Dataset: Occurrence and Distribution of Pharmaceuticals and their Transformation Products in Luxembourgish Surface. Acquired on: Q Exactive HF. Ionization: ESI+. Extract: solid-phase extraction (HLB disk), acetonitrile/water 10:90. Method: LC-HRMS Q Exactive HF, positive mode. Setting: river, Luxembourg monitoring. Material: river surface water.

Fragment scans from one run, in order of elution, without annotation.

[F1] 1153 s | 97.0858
(55.054,10000),
(69.045,8818),
(67.054,6832),
(69.070,6040),
(56.050,4859),
(79.054,3718)

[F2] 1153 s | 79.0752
(63.998,10000),
(61.011,3233),
(62.019,726)

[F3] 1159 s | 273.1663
(273.167,10000),
(255.174,7587),
(227.179,778)

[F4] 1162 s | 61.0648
(61.065,10000),
(61.040,1558),
(61.087,87)

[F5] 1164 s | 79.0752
(63.998,10000),
(61.011,3673),
(62.019,745)

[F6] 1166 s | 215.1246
(215.125,10000),
(159.116,320),
(209.873,261),
(201.024,243),
(74.096,218),
(197.132,207),
(173.132,205),
(159.080,160),
(145.101,158),
(133.101,137),
(171.013,103),
(195.990,90)

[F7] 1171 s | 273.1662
(255.174,10000),
(273.167,9653),
(227.179,1075)

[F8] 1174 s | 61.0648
(61.065,10000),
(61.040,1516),
(61.087,88)

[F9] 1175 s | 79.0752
(63.998,10000),
(61.011,3613),
(62.018,862)

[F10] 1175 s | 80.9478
(80.948,10000),
(79.054,8394),
(65.994,3646),
(63.007,1439),
(53.039,1438)

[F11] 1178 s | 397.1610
(397.158,10000),
(261.143,1256),
(350.968,1193),
(379.225,913),
(85.101,823),
(379.263,717),
(71.085,633),
(89.060,632),
(332.956,568),
(95.086,533),
(123.117,530),
(133.086,459),
(141.958,449),
(312.130,444)

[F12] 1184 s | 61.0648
(61.065,10000),
(61.040,1483),
(61.084,1460)

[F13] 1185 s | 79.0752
(63.998,10000),
(61.011,3174),
(62.018,682)

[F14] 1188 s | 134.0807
(134.081,10000),
(116.070,2464),
(104.071,1395),
(86.060,1192),
(57.034,1078),
(56.050,633),
(106.065,381),
(79.054,356),
(67.934,345),
(76.880,334),
(60.044,320),
(119.975,302),
(117.152,287),
(70.894,286)

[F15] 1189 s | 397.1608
(397.158,10000),
(89.059,1083),
(133.086,857),
(379.265,784),
(95.085,748),
(332.956,596),
(350.967,581),
(379.223,547),
(215.864,490),
(80.095,479),
(56.911,448),
(270.771,443),
(55.009,414)

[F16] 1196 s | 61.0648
(61.065,10000),
(61.040,1450),
(61.084,1331)

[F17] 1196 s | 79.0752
(63.998,10000),
(61.011,3921),
(62.018,963)

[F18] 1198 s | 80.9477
(80.948,10000),
(79.054,7366),
(65.993,4466),
(53.039,1807),
(63.006,1241)

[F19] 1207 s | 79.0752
(63.998,10000),
(61.011,3124),
(62.019,1083)

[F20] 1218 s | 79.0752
(63.998,10000),
(61.011,3595),
(62.019,878),
(62.990,460)

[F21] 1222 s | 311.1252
(142.938,10000),
(311.125,4497)

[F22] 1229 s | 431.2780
(158.964,10000),
(431.280,9673),
(90.977,8696),
(226.951,3181),
(89.060,1113),
(208.080,754),
(133.086,476),
(57.070,462),
(71.085,439)

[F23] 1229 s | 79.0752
(63.998,10000),
(61.011,3915),
(62.018,831),
(62.990,534)

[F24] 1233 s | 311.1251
(142.938,10000),
(311.125,4285)

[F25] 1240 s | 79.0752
(63.998,10000),
(61.011,3884),
(62.018,865),
(62.990,476)

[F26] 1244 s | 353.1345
(353.135,10000),
(80.948,7497),
(90.977,6983),
(207.028,2654),
(158.964,2268),
(207.016,1870),
(101.003,851),
(95.085,652),
(217.833,615),
(101.066,528)

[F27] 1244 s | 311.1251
(142.938,10000),
(311.125,4243)

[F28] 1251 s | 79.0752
(63.998,10000),
(61.011,3866),
(62.018,717)

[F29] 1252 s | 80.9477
(80.948,10000),
(79.054,4021),
(65.994,2371),
(63.006,1379),
(53.039,870)

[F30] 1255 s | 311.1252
(142.938,10000),
(311.125,4590)

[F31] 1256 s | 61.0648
(61.065,10000),
(53.064,58)

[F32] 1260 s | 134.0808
(134.081,10000),
(116.071,2059),
(104.070,1641),
(86.060,1453),
(57.034,1060),
(56.050,908),
(86.096,640),
(100.138,327),
(78.950,318)

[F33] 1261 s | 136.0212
(136.021,10000),
(91.054,225),
(121.966,100)

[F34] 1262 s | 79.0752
(63.998,10000),
(61.011,3381),
(62.019,724),
(62.990,411)

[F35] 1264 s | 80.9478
(80.948,10000),
(79.054,3789),
(65.993,2578),
(63.007,1227),
(53.039,1057)

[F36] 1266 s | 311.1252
(142.938,10000),
(311.126,4453)

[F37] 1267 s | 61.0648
(61.065,10000),
(61.084,3101),
(61.040,1287)

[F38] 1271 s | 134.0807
(134.081,10000),
(116.070,2037),
(104.070,1396),
(86.060,1198),
(57.034,1174),
(56.050,652),
(119.976,398)

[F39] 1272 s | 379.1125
(311.125,10000),
(142.938,3774)

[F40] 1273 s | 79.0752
(63.998,10000),
(61.011,3718),
(62.018,813)

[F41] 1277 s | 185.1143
(185.115,10000),
(139.042,674),
(55.997,284)

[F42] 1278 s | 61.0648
(61.065,10000),
(53.908,64)

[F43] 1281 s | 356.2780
(240.027,10000),
(249.184,5009),
(161.096,3018),
(177.091,1822),
(176.120,1503),
(229.254,1216),
(346.724,1094),
(268.250,1019),
(242.097,1004),
(162.988,985),
(279.718,971)

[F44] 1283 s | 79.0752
(63.998,10000),
(61.011,3490),
(62.019,760),
(62.990,410)

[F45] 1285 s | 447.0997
(311.126,10000),
(142.938,1699),
(90.977,798)

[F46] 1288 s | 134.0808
(134.081,10000),
(116.070,2419),
(86.060,1976),
(104.070,1689),
(57.034,1476),
(86.096,815),
(56.049,448),
(68.076,334)

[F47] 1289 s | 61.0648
(61.065,10000),
(61.084,3442),
(61.040,1302)

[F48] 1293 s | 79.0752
(63.998,10000),
(61.011,3642),
(62.019,820)

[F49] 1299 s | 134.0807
(134.081,10000),
(116.070,1987),
(104.070,1667),
(86.060,1206),
(57.034,1160),
(56.050,927),
(86.096,746),
(120.020,468),
(121.973,429),
(118.967,370),
(68.945,332),
(97.907,321)

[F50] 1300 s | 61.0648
(61.065,10000),
(61.084,3726),
(61.040,1311)

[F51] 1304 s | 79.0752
(63.998,10000),
(61.011,3488),
(62.019,871)

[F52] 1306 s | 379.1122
(311.125,10000),
(142.938,3943)

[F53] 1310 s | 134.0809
(134.081,10000),
(116.070,2351),
(104.070,1304),
(86.060,1300),
(57.034,825),
(86.096,743),
(56.050,704),
(78.943,327),
(55.954,281)

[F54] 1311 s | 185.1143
(185.115,10000),
(153.089,424),
(139.042,394),
(60.887,321),
(166.120,293),
(63.905,261),
(65.057,247)

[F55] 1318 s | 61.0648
(61.065,10000),
(56.988,71)

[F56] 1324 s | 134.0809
(134.081,10000),
(116.071,1957),
(86.060,1411),
(104.071,1294),
(57.034,990),
(56.050,771),
(86.096,466)

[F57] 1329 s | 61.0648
(61.065,10000),
(61.084,4309),
(61.040,1250)

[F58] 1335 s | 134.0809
(134.081,10000),
(116.070,2069),
(104.070,1750),
(86.060,1522),
(56.049,1128),
(57.033,996),
(86.096,833),
(119.975,299),
(104.114,276),
(80.096,276),
(96.082,276),
(65.977,252)

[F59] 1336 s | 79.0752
(63.998,10000),
(61.011,3603),
(62.019,940)

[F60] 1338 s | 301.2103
(301.211,10000),
(164.920,383),
(208.182,353),
(228.061,308),
(208.193,249),
(255.156,184),
(89.060,163),
(198.175,145),
(286.145,142),
(142.100,138),
(116.988,132),
(77.019,116)
